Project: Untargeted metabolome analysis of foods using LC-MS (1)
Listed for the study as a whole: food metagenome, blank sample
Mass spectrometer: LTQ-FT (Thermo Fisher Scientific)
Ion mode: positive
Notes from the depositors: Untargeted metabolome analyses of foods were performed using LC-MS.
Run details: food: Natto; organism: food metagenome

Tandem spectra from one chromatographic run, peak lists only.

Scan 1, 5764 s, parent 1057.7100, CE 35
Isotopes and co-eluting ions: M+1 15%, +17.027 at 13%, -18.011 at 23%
mz,intensity
366.209,8
475.246,10
589.524,6
652.805,7
680.735,8
698.391,7
701.422,7
707.201,7
719.897,35
720.603,41
751.620,9
813.179,8
814.236,9
864.323,13
898.396,19
926.626,18
940.758,7
943.930,18
944.949,7
958.577,16
972.317,8
975.717,10
976.622,10
983.726,7
993.746,16
1021.446,9
1030.851,8
1039.624,100

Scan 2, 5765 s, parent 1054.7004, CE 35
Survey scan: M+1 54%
mz,intensity
369.700,26
482.247,18
609.979,14
654.147,35
677.772,6
685.328,34
695.179,41
713.588,17
724.122,25
743.106,17
847.516,15
856.641,17
863.410,22
878.869,62
900.492,22
905.115,10
923.358,96
996.046,65
1008.695,19
1036.552,100

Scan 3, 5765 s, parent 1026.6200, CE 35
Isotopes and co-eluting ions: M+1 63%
mz,intensity
360.129,3
413.129,3
441.174,3
455.132,4
459.151,6
556.072,3
568.329,7
585.985,5
588.388,3
667.190,7
684.735,5
685.469,11
687.581,14
688.521,15
703.398,100
780.303,3
782.463,8
798.495,5
849.346,3
867.288,7
877.321,4
895.487,16
911.484,11
913.610,18
990.354,4
998.624,3
1007.659,42
1008.564,64

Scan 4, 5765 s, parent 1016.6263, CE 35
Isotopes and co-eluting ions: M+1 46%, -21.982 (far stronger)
mz,intensity
391.388,8
463.315,31
464.394,5
481.481,4
576.458,5
594.433,22
595.517,7
629.578,4
674.680,5
675.597,4
700.621,11
701.658,10
707.527,91
708.544,50
772.526,100
773.538,72
790.509,6
791.650,5
903.581,41
904.628,36
918.703,8
919.765,5
944.676,15
945.762,19
988.669,11
989.808,15
998.722,10
999.760,13

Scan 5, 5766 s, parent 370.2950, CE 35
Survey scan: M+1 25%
mz,intensity
119.989,55
227.082,63
233.265,7
251.172,9
308.287,2
324.219,27
326.244,2
328.309,2
341.947,2
352.286,100
353.038,82

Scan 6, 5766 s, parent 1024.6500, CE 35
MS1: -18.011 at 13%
mz,intensity
379.370,5
441.438,5
470.927,7
538.458,8
548.708,5
582.409,5
584.545,7
629.535,4
651.695,3
655.053,4
681.653,5
687.517,15
731.698,3
762.661,6
778.344,12
780.442,4
796.177,8
810.516,13
812.481,16
813.110,3
849.132,6
873.258,4
875.612,17
909.609,5
960.476,5
979.573,3
988.457,15
1006.552,100

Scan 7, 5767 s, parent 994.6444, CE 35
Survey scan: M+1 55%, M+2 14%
mz,intensity
328.241,2
395.155,3
423.176,7
441.308,15
507.897,2
526.375,2
536.233,9
554.280,15
572.492,3
635.249,5
653.404,10
667.412,9
685.437,100
732.319,3
750.398,7
766.441,8
768.250,3
835.457,11
845.429,5
863.433,16
881.555,16
958.489,3
966.746,4
976.628,49

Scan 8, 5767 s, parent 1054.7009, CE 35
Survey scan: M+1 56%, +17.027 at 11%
mz,intensity
290.102,4
424.680,10
465.517,11
674.395,10
703.379,5
745.672,3
773.300,9
774.724,16
797.852,10
846.415,12
901.612,8
996.671,4
1036.781,100
1040.336,5
1046.941,25

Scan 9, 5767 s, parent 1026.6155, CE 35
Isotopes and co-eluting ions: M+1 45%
mz,intensity
455.141,10
459.322,8
473.211,7
568.390,15
569.298,8
572.298,9
573.372,7
585.781,7
586.416,10
650.477,7
668.316,7
685.399,18
686.400,20
688.684,7
689.580,7
703.428,76
704.434,98
782.564,9
798.690,7
799.688,7
867.558,12
868.477,24
896.542,30
912.460,6
914.477,16
999.580,7
1008.427,24
1009.601,100

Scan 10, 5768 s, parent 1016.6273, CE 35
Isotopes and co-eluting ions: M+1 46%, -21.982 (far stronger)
mz,intensity
366.309,3
391.373,6
463.347,27
464.432,6
481.401,6
594.626,17
595.610,6
630.552,4
675.571,4
700.643,15
701.648,9
707.531,91
708.519,50
772.535,100
773.588,73
790.601,4
791.606,4
886.662,4
903.598,37
904.661,36
918.579,7
919.752,5
944.708,23
945.827,19
988.717,11
989.765,10
998.770,14
999.715,17

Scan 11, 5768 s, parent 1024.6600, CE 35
mz,intensity
312.047,5
356.305,8
424.902,5
443.406,10
461.141,9
536.208,10
538.039,5
552.307,12
556.363,12
564.070,8
572.236,9
582.411,14
665.555,10
669.498,15
686.616,10
687.482,54
695.508,5
762.373,6
780.507,6
810.501,6
812.573,14
849.390,8
893.603,25
909.472,14
963.069,5
988.419,10
1006.569,100
1007.646,12

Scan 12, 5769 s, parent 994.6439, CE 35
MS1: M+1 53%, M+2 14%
mz,intensity
423.162,5
441.252,12
459.361,2
508.139,4
526.423,2
536.211,7
554.368,16
572.340,3
617.318,3
635.380,7
649.326,2
653.406,9
667.473,10
685.435,100
732.272,3
750.329,4
766.482,8
768.278,3
835.417,11
845.447,2
863.493,21
879.708,2
881.457,15
958.581,3
966.605,3
976.506,49

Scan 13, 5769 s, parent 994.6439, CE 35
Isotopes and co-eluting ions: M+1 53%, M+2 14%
mz,intensity
328.255,2
423.197,4
441.289,10
459.307,3
508.314,3
536.282,9
554.337,16
572.441,2
635.370,5
653.317,9
667.440,9
685.455,100
686.526,9
732.394,2
750.427,4
766.406,7
767.687,2
768.454,2
835.399,11
836.480,2
845.480,4
863.464,17
864.435,3
881.423,18
958.596,3
966.548,5
976.540,46
977.655,8

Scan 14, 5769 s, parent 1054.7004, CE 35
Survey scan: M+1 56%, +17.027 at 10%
mz,intensity
309.153,12
322.753,4
351.343,6
492.344,5
525.058,9
595.740,4
612.453,8
614.652,9
667.418,6
685.181,11
694.345,3
695.356,8
708.430,9
709.404,5
826.543,15
877.548,5
898.863,26
965.603,8
986.576,21
997.697,15
1018.607,4
1036.557,100

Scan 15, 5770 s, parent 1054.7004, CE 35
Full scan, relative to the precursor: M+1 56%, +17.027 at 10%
mz,intensity
433.453,8
441.473,7
459.305,5
503.280,20
531.378,16
559.728,7
598.874,9
601.207,7
684.720,8
702.549,18
704.235,27
727.321,8
771.124,5
800.619,9
804.877,8
811.907,8
850.603,16
857.633,9
886.437,9
914.746,8
915.603,11
924.624,5
1011.720,7
1012.736,11
1019.018,9
1019.691,7
1024.664,8
1037.659,100

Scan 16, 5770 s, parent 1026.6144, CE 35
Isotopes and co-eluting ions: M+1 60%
mz,intensity
441.266,5
455.344,5
459.184,17
473.175,6
568.371,10
572.231,8
573.283,6
586.236,9
587.366,7
667.444,6
685.436,16
686.418,11
689.529,5
703.408,100
704.535,48
765.304,6
782.427,6
798.539,7
799.569,8
867.537,11
868.468,5
878.570,6
895.532,22
896.478,15
913.478,17
914.549,9
1008.622,49
1009.539,52

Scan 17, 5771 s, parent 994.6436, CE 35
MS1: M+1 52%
mz,intensity
423.325,3
441.217,12
459.395,3
508.195,3
536.314,7
554.299,17
635.422,5
649.313,3
653.330,9
667.529,8
685.418,100
732.468,2
750.505,6
766.511,9
768.233,3
835.431,11
845.374,3
863.422,19
881.416,15
958.536,3
966.728,3
976.657,42

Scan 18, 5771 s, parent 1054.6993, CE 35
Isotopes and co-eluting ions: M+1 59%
mz,intensity
399.908,12
423.929,16
598.735,34
630.941,9
686.435,17
696.938,7
698.630,26
712.635,7
759.457,25
923.943,24
926.677,16
1020.249,31
1024.806,9
1037.632,100

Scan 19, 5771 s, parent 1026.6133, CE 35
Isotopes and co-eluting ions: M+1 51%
mz,intensity
342.090,5
455.234,4
459.251,15
460.303,7
473.110,4
554.226,5
568.319,8
569.212,4
572.377,12
586.396,9
587.277,5
667.270,12
685.379,24
686.368,9
703.403,100
704.478,35
798.453,9
799.497,7
867.413,11
868.413,7
895.373,22
896.559,21
911.581,4
913.520,15
914.509,12
999.525,4
1008.515,57
1009.550,48

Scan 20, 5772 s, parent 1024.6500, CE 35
mz,intensity
353.311,3
356.232,4
425.124,3
443.323,6
487.500,2
509.246,3
537.940,2
538.549,5
556.363,3
582.272,5
651.316,3
669.198,10
669.824,3
673.620,3
686.966,6
687.580,69
762.398,6
778.484,6
808.609,3
847.193,4
857.305,2
875.476,8
893.474,13
911.555,7
971.657,3
979.683,2
988.599,8
1006.620,100

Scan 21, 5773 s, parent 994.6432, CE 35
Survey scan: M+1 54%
mz,intensity
395.173,3
423.133,4
441.291,11
459.320,2
508.211,2
536.254,8
554.312,16
555.374,3
635.343,5
653.358,9
667.468,11
685.426,100
686.436,14
750.367,6
766.479,6
767.668,3
817.458,2
835.392,10
836.458,3
845.478,4
863.431,17
864.526,5
881.465,14
882.652,3
958.477,4
966.613,3
976.566,48
977.635,11

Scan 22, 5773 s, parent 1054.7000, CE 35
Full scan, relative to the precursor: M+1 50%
mz,intensity
528.139,27
596.694,59
685.899,28
743.030,53
872.148,100
924.734,88
998.763,42
1014.978,45
1019.479,28
1037.244,43

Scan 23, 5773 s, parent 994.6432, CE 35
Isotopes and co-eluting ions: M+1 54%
mz,intensity
423.206,6
441.238,11
442.195,8
509.395,5
536.701,6
537.407,7
554.296,12
555.223,14
556.291,4
653.248,6
654.388,9
667.482,6
668.486,8
669.359,4
685.434,45
686.476,100
687.561,26
751.546,6
767.639,8
768.464,6
836.491,10
864.493,17
865.455,7
881.441,7
882.458,15
883.375,8
977.569,50
978.605,31

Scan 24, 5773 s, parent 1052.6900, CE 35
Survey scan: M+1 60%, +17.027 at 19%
mz,intensity
384.148,5
384.826,2
389.138,3
572.419,5
594.391,13
614.326,4
615.527,4
683.567,8
701.573,16
716.409,3
721.774,4
787.439,5
790.611,9
806.264,13
807.698,13
822.751,6
857.889,4
937.362,3
939.622,3
951.750,5
952.757,10
953.635,6
998.379,4
1006.174,5
1008.607,3
1016.365,6
1034.535,100
1035.772,12

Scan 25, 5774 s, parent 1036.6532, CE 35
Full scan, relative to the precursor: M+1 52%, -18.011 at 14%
mz,intensity
394.945,10
423.399,11
441.349,14
465.087,15
483.330,9
508.600,13
550.534,4
578.235,18
596.146,4
667.191,4
677.058,54
677.708,12
685.520,100
686.865,6
695.361,12
778.269,4
789.888,4
792.125,59
794.379,11
819.483,8
827.501,6
845.441,4
880.967,4
905.046,22
923.622,6
991.861,9
1018.084,13
1018.707,22

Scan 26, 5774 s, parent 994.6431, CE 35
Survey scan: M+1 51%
mz,intensity
395.301,4
441.331,7
442.347,6
536.320,5
554.364,11
555.452,11
636.358,5
653.404,6
654.384,7
667.432,5
668.507,11
685.472,46
686.464,100
687.515,15
751.393,4
767.454,8
836.456,13
837.499,4
863.867,6
864.579,22
865.730,4
881.588,4
882.471,19
883.424,6
959.415,5
977.601,58
978.612,16
979.404,5

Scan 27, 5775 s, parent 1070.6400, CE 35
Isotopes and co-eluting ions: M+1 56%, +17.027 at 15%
mz,intensity
459.293,4
475.312,17
481.213,4
499.354,5
517.051,7
588.212,8
630.242,15
655.419,9
693.340,10
701.434,19
711.423,16
719.394,93
729.372,11
774.654,4
808.509,4
826.456,10
842.587,16
875.532,9
911.324,18
921.407,7
939.445,35
955.657,5
957.395,21
971.657,4
988.620,13
1006.485,67
1034.265,6
1052.589,100

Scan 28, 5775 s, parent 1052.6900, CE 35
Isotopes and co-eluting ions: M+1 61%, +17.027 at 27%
mz,intensity
283.793,16
443.320,52
483.850,16
539.171,17
582.294,14
594.417,31
596.386,27
598.685,16
613.641,17
655.548,18
661.516,17
673.730,23
685.467,47
701.523,33
714.426,19
727.231,16
729.590,21
792.740,36
805.195,21
806.938,28
807.655,18
824.692,33
826.643,19
841.371,30
903.552,29
939.800,100
1024.785,16
1034.676,84

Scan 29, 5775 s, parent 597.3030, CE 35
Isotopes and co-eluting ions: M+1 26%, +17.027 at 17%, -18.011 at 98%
mz,intensity
205.069,10
207.016,7
227.248,13
243.103,8
264.976,6
329.994,7
337.373,27
341.204,8
343.364,4
344.972,4
352.320,10
359.387,10
369.261,11
376.195,29
384.443,4
422.740,11
426.288,21
440.283,5
483.099,8
484.290,8
498.467,9
529.781,6
541.638,4
547.253,11
548.049,12
561.407,41
578.520,100
579.433,39

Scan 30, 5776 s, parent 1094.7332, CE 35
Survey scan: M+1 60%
mz,intensity
356.174,17
441.187,24
469.202,21
536.364,7
546.165,8
554.316,8
564.314,24
582.421,73
604.477,11
653.657,6
663.245,8
667.450,24
681.267,72
685.351,9
739.531,40
750.609,9
778.329,51
796.257,9
848.549,6
850.587,23
891.652,21
909.572,36
945.511,11
962.651,6
1022.587,21
1030.591,69
1058.661,10
1076.631,100

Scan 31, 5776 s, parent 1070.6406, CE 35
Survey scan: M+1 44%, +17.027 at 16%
mz,intensity
475.188,7
481.142,4
517.275,4
588.395,7
612.362,4
630.222,8
654.935,5
693.364,9
695.524,4
701.412,14
711.521,6
719.410,72
729.449,17
808.378,5
826.431,8
840.628,5
842.446,6
911.363,13
921.458,4
939.436,39
957.563,24
988.507,7
1006.602,47
1024.363,5
1025.370,4
1034.566,6
1042.789,4
1052.540,100

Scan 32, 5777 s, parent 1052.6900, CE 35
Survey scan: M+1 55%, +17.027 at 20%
mz,intensity
409.396,7
411.150,4
467.050,6
484.284,4
570.556,4
596.353,8
598.514,13
613.490,4
665.246,5
685.521,8
686.437,13
691.332,6
715.312,4
728.376,19
729.579,8
741.623,7
788.608,4
806.922,12
807.825,4
808.697,9
862.831,4
900.778,8
919.650,4
926.476,4
939.667,6
1016.624,14
1024.792,7
1034.586,100

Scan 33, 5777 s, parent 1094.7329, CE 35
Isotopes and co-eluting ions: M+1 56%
mz,intensity
356.254,25
395.300,13
441.173,15
451.228,10
468.954,25
554.338,14
564.389,23
568.642,9
572.429,8
582.415,88
633.484,15
663.539,8
681.365,70
685.516,14
725.476,15
739.521,15
750.381,14
760.585,14
778.390,52
796.305,14
850.488,32
891.489,19
909.535,42
1028.745,8
1030.608,100
1031.274,8
1040.747,8
1076.795,100

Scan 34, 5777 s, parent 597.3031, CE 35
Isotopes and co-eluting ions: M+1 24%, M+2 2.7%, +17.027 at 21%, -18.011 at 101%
mz,intensity
195.121,5
316.936,5
345.358,9
354.180,8
384.323,4
423.441,5
426.422,9
460.321,4
462.681,6
465.246,4
466.420,4
469.487,7
473.954,6
477.501,5
483.226,17
496.428,4
501.760,6
508.595,4
512.328,4
533.659,4
548.018,9
550.767,5
556.357,10
561.357,18
565.268,5
571.326,6
578.617,100
579.425,70

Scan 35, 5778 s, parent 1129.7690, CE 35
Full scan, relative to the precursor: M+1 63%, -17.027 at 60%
mz,intensity
598.609,16
620.520,21
648.588,8
671.232,13
715.394,20
723.716,41
739.749,14
787.609,25
827.512,14
847.555,20
885.481,14
925.437,14
982.852,12
1013.008,13
1014.531,59
1037.622,10
1058.106,9
1083.727,36
1094.045,14
1101.832,23
1111.136,19
1112.095,100

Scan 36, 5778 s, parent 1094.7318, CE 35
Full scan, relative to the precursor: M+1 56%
mz,intensity
356.169,15
395.121,6
423.254,6
441.301,33
451.200,15
469.251,32
507.996,5
554.424,11
564.157,15
582.305,58
663.377,14
667.368,17
681.478,52
685.464,10
721.465,6
723.484,5
739.482,15
750.318,8
778.363,21
849.452,12
850.626,10
866.787,6
909.670,27
1022.266,11
1030.104,11
1030.800,38
1058.527,9
1076.711,100

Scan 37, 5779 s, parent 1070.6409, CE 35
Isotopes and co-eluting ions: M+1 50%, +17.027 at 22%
mz,intensity
360.281,8
499.273,9
542.114,5
588.300,7
604.513,4
606.257,7
612.330,6
630.552,13
637.516,10
655.343,10
701.489,16
711.175,5
719.383,100
729.319,12
780.321,5
808.465,6
826.404,10
842.467,11
844.293,9
875.672,7
911.334,21
921.461,10
939.559,16
957.619,35
988.728,10
1006.530,41
1034.593,6
1052.643,97

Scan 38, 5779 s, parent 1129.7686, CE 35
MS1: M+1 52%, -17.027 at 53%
mz,intensity
660.670,56
754.741,32
805.209,78
885.417,26
893.457,80
940.681,38
970.462,100
1014.999,27
1033.170,31
1086.265,65
1111.350,31
1112.122,27

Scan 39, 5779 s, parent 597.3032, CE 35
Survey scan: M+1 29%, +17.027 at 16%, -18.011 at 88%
mz,intensity
193.008,6
196.941,3
269.337,5
271.037,5
279.269,4
289.269,4
337.143,30
337.773,3
345.136,13
373.179,4
389.930,5
406.953,5
409.117,3
415.194,3
435.391,2
466.089,4
483.211,14
484.365,5
487.319,4
497.205,3
503.440,8
505.446,8
561.289,3
577.136,5
578.561,100
579.288,86
580.267,11

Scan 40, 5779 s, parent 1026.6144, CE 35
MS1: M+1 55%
mz,intensity
460.287,12
461.249,10
555.210,6
568.218,7
569.452,6
572.557,8
574.341,6
586.203,7
587.320,5
588.380,8
685.268,6
686.307,15
687.482,20
703.653,45
704.475,66
705.465,100
799.299,7
800.598,8
868.301,9
869.415,19
879.075,9
896.484,9
897.509,24
914.630,13
915.550,25
1000.796,10
1009.858,29
1010.555,89

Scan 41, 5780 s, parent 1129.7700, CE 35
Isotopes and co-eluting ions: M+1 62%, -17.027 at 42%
mz,intensity
592.239,19
682.325,83
805.656,21
1029.180,14
1052.208,34
1065.793,30
1093.940,65
1111.657,100

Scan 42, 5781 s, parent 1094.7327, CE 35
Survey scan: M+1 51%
mz,intensity
356.315,18
441.255,39
452.279,18
469.144,19
470.338,18
526.472,10
536.264,13
565.407,19
572.479,15
582.214,77
583.311,37
651.141,16
663.362,11
664.430,10
667.307,16
681.343,45
682.538,26
739.467,52
757.519,10
851.451,11
909.585,17
910.599,12
1023.525,10
1029.286,21
1031.265,11
1031.977,15
1076.601,55
1077.696,100

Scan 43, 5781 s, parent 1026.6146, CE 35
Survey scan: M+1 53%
mz,intensity
455.278,6
459.297,8
473.558,9
569.357,8
572.275,10
586.219,9
587.183,14
587.997,10
668.212,9
669.390,8
685.521,11
686.374,20
687.558,9
703.364,31
704.481,100
705.522,54
784.501,8
799.530,7
868.520,8
869.504,9
878.416,6
896.344,21
897.456,32
913.578,8
914.538,15
915.563,27
1009.726,51
1010.671,68

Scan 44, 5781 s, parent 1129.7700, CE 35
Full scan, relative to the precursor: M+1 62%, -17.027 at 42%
mz,intensity
657.507,23
696.841,17
719.305,57
831.989,68
881.728,27
914.118,20
928.570,30
981.859,77
982.628,34
1009.746,26
1049.742,16
1060.540,39
1066.843,62
1094.840,100
1096.955,19
1111.327,14
1112.088,20
1113.811,21

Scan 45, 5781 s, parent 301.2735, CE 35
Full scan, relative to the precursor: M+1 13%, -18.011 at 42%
mz,intensity
142.176,2
173.134,17
255.244,33
278.127,3
283.278,100

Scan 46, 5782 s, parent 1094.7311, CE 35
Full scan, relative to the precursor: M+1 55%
mz,intensity
356.161,23
396.183,14
441.397,33
469.180,55
550.297,12
554.399,19
564.286,19
572.302,16
582.280,95
583.226,43
652.605,15
663.516,19
667.379,25
681.379,86
682.361,36
722.655,12
739.440,52
740.477,21
751.265,12
778.500,22
779.498,11
892.501,18
909.572,69
910.578,43
1022.632,16
1023.512,21
1076.630,100
1077.626,87

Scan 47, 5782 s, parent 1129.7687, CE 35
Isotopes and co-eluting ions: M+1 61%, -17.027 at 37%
mz,intensity
326.130,16
651.085,9
729.529,7
748.516,10
773.429,7
783.899,13
821.480,23
826.274,17
908.541,10
952.943,25
968.750,10
971.832,35
973.114,68
1053.618,33
1066.487,39
1094.987,18
1106.729,12
1112.885,100

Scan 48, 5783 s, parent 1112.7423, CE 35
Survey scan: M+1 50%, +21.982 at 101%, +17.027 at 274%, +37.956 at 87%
mz,intensity
329.349,14
335.364,6
475.150,10
499.510,6
514.282,14
672.393,18
711.806,16
729.649,8
782.976,11
815.380,9
855.733,24
869.045,7
877.230,20
895.621,11
924.347,100
932.847,5
981.031,12
989.686,7
990.596,26
1048.465,81
1054.599,9
1094.223,65
1094.848,8

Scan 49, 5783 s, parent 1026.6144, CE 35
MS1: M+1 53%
mz,intensity
461.351,14
527.447,15
555.464,10
573.274,10
574.218,18
587.189,10
588.379,9
668.393,9
685.053,8
685.709,11
686.429,9
687.389,24
699.821,12
703.387,28
704.426,100
705.546,78
782.351,8
784.448,10
799.320,8
800.586,11
867.534,13
868.853,14
895.993,11
897.553,28
915.480,21
1000.839,15
1009.497,32
1010.587,81

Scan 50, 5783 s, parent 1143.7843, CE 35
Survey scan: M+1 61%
mz,intensity
821.719,100

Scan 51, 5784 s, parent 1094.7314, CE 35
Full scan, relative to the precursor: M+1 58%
mz,intensity
356.251,21
414.328,11
441.247,38
451.151,13
469.122,62
470.172,15
554.245,18
564.306,21
565.291,10
582.247,76
583.411,35
663.326,28
664.419,11
667.337,21
668.414,11
681.443,58
682.418,51
739.570,30
740.559,19
778.467,30
779.478,14
891.608,14
909.556,28
910.591,24
1022.599,13
1023.550,9
1076.660,100
1077.736,95
